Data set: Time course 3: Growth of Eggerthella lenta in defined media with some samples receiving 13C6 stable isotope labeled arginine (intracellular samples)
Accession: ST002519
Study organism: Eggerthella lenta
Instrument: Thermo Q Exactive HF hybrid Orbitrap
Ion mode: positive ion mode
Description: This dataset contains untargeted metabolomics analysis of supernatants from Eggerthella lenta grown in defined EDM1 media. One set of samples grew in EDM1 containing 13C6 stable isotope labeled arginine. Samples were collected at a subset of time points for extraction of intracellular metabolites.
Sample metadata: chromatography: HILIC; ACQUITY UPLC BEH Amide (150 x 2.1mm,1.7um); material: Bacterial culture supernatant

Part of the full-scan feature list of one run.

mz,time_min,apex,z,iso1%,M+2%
196.180,9.73,1.6e5,-,-,-
213.909,9.73,3.0e4,-,-,-
73.076,9.75,8.0e4,-,-,-
196.184,9.75,7.5e4,-,-,-
494.812,9.76,1.9e5,-,-,-
215.081,9.76,9.2e4,-,-,-
119.086,9.76,7.3e4,-,-,-
220.170,9.76,4.5e4,-,-,-
73.089,9.76,4.1e4,-,-,-
512.823,9.76,3.5e4,-,-,-
227.220,9.76,3.4e4,-,-,-
198.236,9.76,3.3e4,-,-,-
140.107,9.76,2.8e4,-,-,-
97.969,9.77,1.6e5,-,-,-
196.156,9.77,8.9e4,-,-,-
196.121,9.77,5.4e4,-,-,-
260.151,9.77,4.3e4,-,-,-
197.166,9.77,3.0e4,-,-,-
214.035,9.78,2.0e5,-,-,-
132.105,9.78,3.9e4,-,-,-
199.975,9.78,3.2e4,-,-,-
313.889,9.78,2.7e4,-,-,-
198.177,9.79,2.3e5,-,-,-
77.037,9.79,6.0e4,-,-,-
453.786,9.80,5.2e4,-,-,-
208.170,9.80,2.6e4,-,-,-
228.231,9.81,3.0e4,-,-,-
101.107,9.82,8.3e4,-,-,-
197.168,9.82,8.0e4,-,-,-
628.384,9.82,4.1e4,-,-,-
184.182,9.82,2.8e4,-,-,-
196.161,9.83,2.8e5,-,-,-
214.029,9.83,2.7e5,-,-,-
198.177,9.83,2.6e5,-,-,-
74.060,9.83,1.4e5,-,-,-
113.964,9.83,1.2e5,-,-,-
119.086,9.83,6.6e4,-,-,-
172.153,9.83,6.1e4,-,-,-
164.930,9.83,5.6e4,-,-,-
195.123,9.83,5.0e4,-,-,-
200.164,9.83,2.9e4,-,-,-
119.071,9.83,2.8e4,-,-,-
370.840,9.83,2.7e4,-,-,-
106.049,9.85,3.0e4,-,-,-
78.042,9.86,6.1e4,-,-,-
171.113,9.86,3.9e4,-,-,-
107.967,9.86,3.0e4,-,-,-
650.397,9.86,2.6e4,-,-,-
70.065,9.87,2.0e5,-,-,-
233.122,9.87,6.5e4,-,-,-
540.332,9.87,4.3e4,-,-,-
206.067,9.87,4.1e4,-,-,-
173.128,9.87,3.8e4,-,-,-
518.318,9.87,3.6e4,-,-,-
183.150,9.87,3.0e4,-,-,-
471.797,9.87,2.8e4,-,-,-
214.057,9.88,8.1e4,-,-,-
159.026,9.88,3.7e4,-,-,-
241.031,9.90,6.0e4,-,-,-
156.102,9.90,2.7e4,-,-,-
119.071,9.91,3.2e4,-,-,-
198.177,9.92,2.4e5,-,-,-
86.060,9.92,1.7e5,-,-,-
219.048,9.92,4.8e4,-,-,-
495.814,9.92,3.3e4,-,-,-
215.074,9.92,2.9e4,-,-,-
87.044,9.92,2.6e4,-,-,-
170.117,9.92,2.5e4,-,-,-
209.092,9.93,4.5e4,-,-,-
288.196,9.93,3.8e4,-,-,-
106.049,9.93,3.3e4,-,-,-
188.107,9.93,2.7e4,-,-,-
132.104,9.94,4.3e4,-,-,-
166.098,9.94,2.7e4,-,-,-
75.055,9.94,2.6e4,-,-,-
196.180,9.95,1.6e5,-,-,-
142.939,9.95,7.6e4,-,-,-
234.948,9.96,7.1e4,-,-,-
260.151,9.96,3.4e4,-,-,-
164.921,9.96,3.1e4,-,-,-
75.093,9.96,2.7e4,-,-,-
196.219,9.97,6.0e4,-,-,-
218.084,9.97,3.9e4,-,-,-
214.972,9.98,1.7e5,-,-,-
213.212,9.98,1.7e5,-,-,-
88.022,9.98,3.9e4,-,-,-
92.037,9.99,9.9e4,-,-,-
214.203,9.99,5.5e4,-,-,-
159.026,9.99,4.8e4,-,-,-
144.121,9.99,2.7e4,-,-,-
214.150,10.00,2.9e5,-,-,-
70.065,10.00,1.8e5,-,-,-
103.087,10.00,2.6e4,-,-,-
216.081,10.01,1.2e5,-,-,-
213.207,10.01,9.1e4,-,-,-
214.139,10.01,5.4e4,-,-,-
214.313,10.01,5.1e4,-,-,-
215.081,10.02,1.0e5,-,-,-
197.168,10.02,8.1e4,-,-,-
584.357,10.02,7.5e4,-,-,-
216.073,10.02,6.0e4,-,-,-
213.974,10.02,5.2e4,-,-,-
236.957,10.02,3.9e4,-,-,-
95.060,10.02,3.5e4,-,-,-
88.076,10.03,2.3e5,-,-,-
105.045,10.03,2.1e5,1,16,-
113.964,10.03,1.6e5,-,-,-
196.119,10.03,6.9e4,-,-,-
518.318,10.03,4.3e4,-,-,-
121.084,10.03,3.1e4,-,-,-
87.044,10.03,3.1e4,-,-,-
146.060,10.03,2.8e4,-,-,-
164.921,10.03,2.8e4,-,-,-
182.165,10.03,2.7e4,-,-,-
70.065,10.04,2.0e5,-,-,-
98.071,10.04,9.1e4,-,-,-
73.089,10.04,4.1e4,-,-,-
142.000,10.04,3.2e4,-,-,-
214.021,10.04,2.9e4,-,-,-
241.228,10.04,2.9e4,-,-,-
198.177,10.06,2.7e5,-,-,-
75.100,10.06,2.2e5,-,-,-
61.040,10.06,1.6e5,-,-,-
140.962,10.06,1.0e5,-,-,-
210.197,10.06,4.7e4,-,-,-
142.991,10.06,3.4e4,-,-,-
200.185,10.06,3.0e4,-,-,-
159.149,10.06,2.7e4,-,-,-
185.983,10.06,2.6e4,-,-,-
210.185,10.06,2.6e4,-,-,-
151.035,10.07,1.9e5,1,13,-
291.907,10.07,4.4e4,-,-,-
261.918,10.07,3.4e4,-,-,-
223.054,10.07,3.2e4,-,-,-
606.872,10.07,2.7e4,-,-,-
124.087,10.08,9.4e4,-,-,-
196.154,10.08,8.6e4,-,-,-
181.988,10.08,5.4e4,-,-,-
628.384,10.08,4.0e4,-,-,-
117.066,10.08,3.4e4,-,-,-
159.026,10.09,4.7e4,-,-,-
153.033,10.10,3.4e4,-,-,-
196.180,10.11,1.8e5,-,-,-
195.122,10.11,4.2e4,-,-,-
158.037,10.11,3.3e4,-,-,-
214.116,10.12,2.0e5,-,-,-
215.105,10.12,1.2e5,-,-,-
214.119,10.14,1.3e5,-,-,-
196.183,10.14,7.9e4,-,-,-
214.126,10.14,4.6e4,-,-,-
199.975,10.14,3.9e4,-,-,-
111.010,10.14,3.2e4,-,-,-
140.107,10.14,3.1e4,-,-,-
197.168,10.15,9.0e4,-,-,-
128.019,10.15,9.0e4,-,-,-
562.846,10.15,3.5e4,-,-,-
151.097,10.15,2.9e4,-,-,-
153.066,10.15,2.8e4,-,-,-
462.147,10.16,4.6e4,-,-,-
192.102,10.16,3.9e4,-,-,-
650.397,10.16,3.2e4,-,-,-
171.113,10.16,2.9e4,-,-,-
198.134,10.16,2.9e4,-,-,-
213.967,10.18,4.6e4,-,-,-
107.070,10.18,1.1e5,-,-,-
214.123,10.18,9.8e4,-,-,-
471.797,10.18,2.7e4,-,-,-
120.081,10.20,2.5e5,-,-,-
104.071,10.20,1.3e5,-,-,-
118.123,10.20,2.5e4,-,-,-
86.060,10.21,1.9e5,-,-,-
198.196,10.21,7.9e4,-,-,-
73.089,10.21,3.3e4,-,-,-
160.116,10.21,3.0e4,-,-,-
114.128,10.21,2.7e4,-,-,-
215.081,10.22,9.9e4,-,-,-
183.150,10.22,2.6e4,-,-,-
97.969,10.23,2.2e5,-,-,-
214.050,10.23,6.4e4,-,-,-
195.123,10.23,4.1e4,-,-,-
288.196,10.23,3.8e4,-,-,-
218.084,10.23,3.7e4,-,-,-
152.036,10.23,2.8e4,-,-,-
174.113,10.23,2.6e4,-,-,-
158.063,10.23,2.6e4,-,-,-
214.112,10.24,2.7e5,-,-,-
110.009,10.24,1.5e5,-,-,-
196.221,10.25,6.9e4,-,-,-
232.114,10.25,5.1e4,-,-,-
210.197,10.25,3.9e4,-,-,-
584.860,10.25,3.8e4,-,-,-
119.086,10.26,8.7e4,-,-,-
213.868,10.26,5.4e4,-,-,-
158.021,10.26,5.4e4,-,-,-
159.027,10.26,4.6e4,-,-,-
650.398,10.26,3.4e4,-,-,-
214.021,10.28,4.3e4,-,-,-
228.232,10.28,4.2e4,-,-,-
128.951,10.28,3.0e4,-,-,-
214.057,10.29,1.2e5,-,-,-
78.042,10.29,7.1e4,-,-,-
214.131,10.29,6.7e4,-,-,-
304.894,10.29,4.0e4,-,-,-
173.128,10.29,3.4e4,-,-,-
88.076,10.30,2.3e5,-,-,-
214.203,10.30,6.0e4,-,-,-
106.050,10.30,4.3e4,-,-,-
206.067,10.30,4.0e4,-,-,-
107.967,10.30,2.9e4,-,-,-
217.083,10.31,3.2e4,-,-,-
105.045,10.32,2.1e5,-,-,-
214.211,10.32,5.1e4,-,-,-
170.117,10.32,2.6e4,-,-,-
214.028,10.33,1.9e5,-,-,-
213.975,10.33,5.9e4,-,-,-
73.089,10.33,3.6e4,-,-,-
125.006,10.33,2.7e4,-,-,-
172.134,10.34,4.6e4,-,-,-
199.975,10.34,3.5e4,-,-,-
84.960,10.35,2.9e5,-,-,-
119.069,10.35,2.1e5,-,-,-
214.150,10.35,1.9e5,-,-,-
214.139,10.35,5.7e4,-,-,-
159.027,10.37,5.0e4,-,-,-
156.102,10.37,2.6e4,-,-,-
214.046,10.38,7.6e4,-,-,-
214.144,10.39,2.7e5,-,-,-
61.040,10.39,1.5e5,-,-,-
200.185,10.39,2.6e4,-,-,-
214.112,10.41,2.6e5,-,-,-
70.065,10.41,2.1e5,-,-,-
158.063,10.41,2.9e4,-,-,-
97.969,10.42,2.4e5,-,-,-
86.060,10.42,2.0e5,-,-,-
113.964,10.42,1.7e5,-,-,-
213.213,10.42,1.6e5,-,-,-
106.050,10.42,3.4e4,-,-,-
166.098,10.42,3.2e4,-,-,-
88.076,10.43,2.4e5,-,-,-
214.116,10.43,1.3e5,-,-,-
214.050,10.43,1.0e5,-,-,-
214.126,10.43,1.0e5,-,-,-
158.019,10.43,6.1e4,-,-,-
220.170,10.43,5.3e4,-,-,-
132.104,10.43,5.0e4,-,-,-
140.107,10.43,3.4e4,-,-,-
366.865,10.43,2.8e4,-,-,-
214.036,10.44,2.0e5,-,-,-
198.196,10.44,6.7e4,-,-,-
220.934,10.44,4.8e4,-,-,-
227.219,10.44,3.1e4,-,-,-
196.943,10.44,3.1e4,-,-,-
147.984,10.45,4.3e4,-,-,-
168.016,10.45,2.9e4,-,-,-
214.150,10.46,2.6e5,-,-,-
78.042,10.46,5.4e4,-,-,-
81.033,10.46,3.0e4,-,-,-
119.100,10.46,2.7e4,-,-,-
214.060,10.50,1.5e5,-,-,-
214.123,10.50,1.1e5,-,-,-
214.204,10.50,5.1e4,-,-,-
213.968,10.50,4.6e4,-,-,-
90.526,10.50,2.6e4,-,-,-
70.065,10.51,2.3e5,-,-,-
118.088,10.51,3.7e4,-,-,-
106.050,10.51,3.2e4,-,-,-
142.977,10.51,2.7e4,-,-,-
536.166,10.51,2.7e4,-,-,-
136.062,10.52,1.8e5,-,-,-
233.122,10.52,6.9e4,-,-,-
214.212,10.52,5.9e4,-,-,-
255.944,10.52,5.8e4,-,-,-
177.958,10.52,5.7e4,-,-,-
195.123,10.52,4.8e4,-,-,-
282.906,10.52,4.1e4,-,-,-
271.917,10.53,1.1e5,-,-,-
214.917,10.53,5.5e4,-,-,-
215.077,10.53,5.1e4,-,-,-
215.151,10.53,5.0e4,-,-,-
204.918,10.53,4.0e4,-,-,-
199.975,10.53,3.8e4,-,-,-
146.060,10.53,2.9e4,-,-,-
136.931,10.53,2.8e4,-,-,-
73.065,10.53,2.6e4,-,-,-
198.177,10.54,2.7e5,-,-,-
220.934,10.54,5.7e4,-,-,-
195.123,10.54,4.8e4,-,-,-
628.384,10.54,4.6e4,-,-,-
154.044,10.54,3.9e4,-,-,-
220.171,10.54,3.4e4,-,-,-
420.319,10.54,2.8e4,-,-,-
143.997,10.55,2.7e5,-,-,-
86.060,10.55,2.5e5,-,-,-
105.045,10.55,2.3e5,-,-,-
88.076,10.55,2.1e5,-,-,-
70.065,10.55,2.1e5,-,-,-
78.042,10.55,6.3e4,-,-,-
126.990,10.55,5.2e4,-,-,-
151.096,10.55,4.5e4,-,-,-
215.074,10.55,4.3e4,-,-,-
122.081,10.55,4.1e4,-,-,-
339.069,10.55,3.8e4,-,-,-
214.313,10.55,3.5e4,-,-,-
102.970,10.55,3.4e4,-,-,-
75.094,10.55,2.9e4,-,-,-
196.944,10.55,2.8e4,-,-,-
196.180,10.56,1.9e5,-,-,-
230.890,10.56,6.6e4,-,-,-
118.069,10.56,5.9e4,-,-,-
88.953,10.56,4.2e4,-,-,-
228.232,10.56,3.7e4,-,-,-
114.128,10.56,3.5e4,-,-,-
103.054,10.56,3.2e4,-,-,-
126.092,10.56,3.0e4,-,-,-
139.087,10.56,3.0e4,-,-,-
159.027,10.57,5.4e4,-,-,-
214.134,10.58,8.7e4,-,-,-
129.979,10.58,4.2e4,-,-,-
170.129,10.58,3.8e4,-,-,-
142.123,10.58,3.2e4,-,-,-
131.962,10.58,3.1e4,-,-,-
87.092,10.59,3.1e5,-,-,-
86.060,10.59,2.4e5,-,-,-
74.060,10.59,2.2e5,-,-,-
61.040,10.59,1.7e5,-,-,-
197.168,10.59,8.4e4,-,-,-
196.119,10.59,7.0e4,-,-,-
158.020,10.59,6.3e4,-,-,-
214.045,10.59,6.2e4,-,-,-
213.975,10.59,5.5e4,-,-,-
172.134,10.59,3.2e4,-,-,-
192.102,10.59,2.9e4,-,-,-
113.964,10.60,2.2e5,-,-,-
107.070,10.60,1.2e5,-,-,-
159.027,10.60,5.7e4,-,-,-
215.034,10.60,4.9e4,-,-,-
200.075,10.60,4.6e4,-,-,-
200.164,10.60,3.6e4,-,-,-
95.060,10.60,3.5e4,-,-,-
74.079,10.60,3.4e4,-,-,-
518.318,10.60,3.4e4,-,-,-
215.081,10.62,9.8e4,-,-,-
79.018,10.62,3.0e4,-,-,-
106.050,10.62,2.9e4,-,-,-
214.972,10.63,2.1e5,-,-,-
196.190,10.63,3.1e4,-,-,-
214.027,10.64,1.1e5,-,-,-
158.035,10.65,5.8e4,-,-,-
88.076,10.66,2.1e5,-,-,-
141.984,10.67,3.6e4,-,-,-
182.962,10.67,2.8e4,-,-,-
214.112,10.68,2.1e5,-,-,-
197.168,10.68,7.3e4,-,-,-
232.114,10.68,5.9e4,-,-,-
196.153,10.68,5.5e4,-,-,-
213.967,10.68,4.7e4,-,-,-
185.023,10.68,4.3e4,-,-,-
173.128,10.68,4.1e4,-,-,-
206.067,10.68,3.9e4,-,-,-
198.135,10.68,2.8e4,-,-,-
166.098,10.68,2.7e4,-,-,-
214.139,10.69,6.4e4,-,-,-
198.174,10.69,4.1e4,-,-,-
220.170,10.70,5.0e4,-,-,-
156.102,10.70,3.3e4,-,-,-
606.872,10.70,3.0e4,-,-,-
214.067,10.73,2.7e5,-,-,-
196.187,10.73,4.5e4,-,-,-
106.050,10.73,2.7e4,-,-,-
70.065,10.74,1.9e5,-,-,-
105.070,10.74,1.5e5,-,-,-
298.878,10.74,7.7e4,-,-,-
198.196,10.74,6.4e4,-,-,-
540.332,10.74,5.0e4,-,-,-
73.089,10.74,3.9e4,-,-,-
171.113,10.74,3.3e4,-,-,-
140.997,10.74,3.3e4,-,-,-
153.066,10.74,2.7e4,-,-,-
197.168,10.75,7.0e4,-,-,-
134.118,10.75,3.3e4,-,-,-
181.988,10.75,3.1e4,-,-,-
60.064,10.75,2.9e4,-,-,-
562.846,10.76,3.9e4,-,-,-
196.162,10.77,2.7e5,-,-,-
105.045,10.78,2.4e5,-,-,-
88.076,10.78,2.3e5,-,-,-
196.180,10.78,1.7e5,-,-,-
196.156,10.78,9.0e4,-,-,-
152.947,10.78,6.7e4,-,-,-
159.026,10.78,5.8e4,-,-,-
86.060,10.79,2.8e5,-,-,-
87.092,10.79,2.8e5,-,-,-
132.104,10.79,4.4e4,-,-,-
220.170,10.79,4.3e4,-,-,-
540.833,10.79,3.0e4,-,-,-
216.081,10.80,1.7e5,-,-,-
231.130,10.80,6.8e4,-,-,-
220.892,10.80,4.1e4,-,-,-
366.865,10.80,3.9e4,-,-,-
161.026,10.80,3.1e4,-,-,-
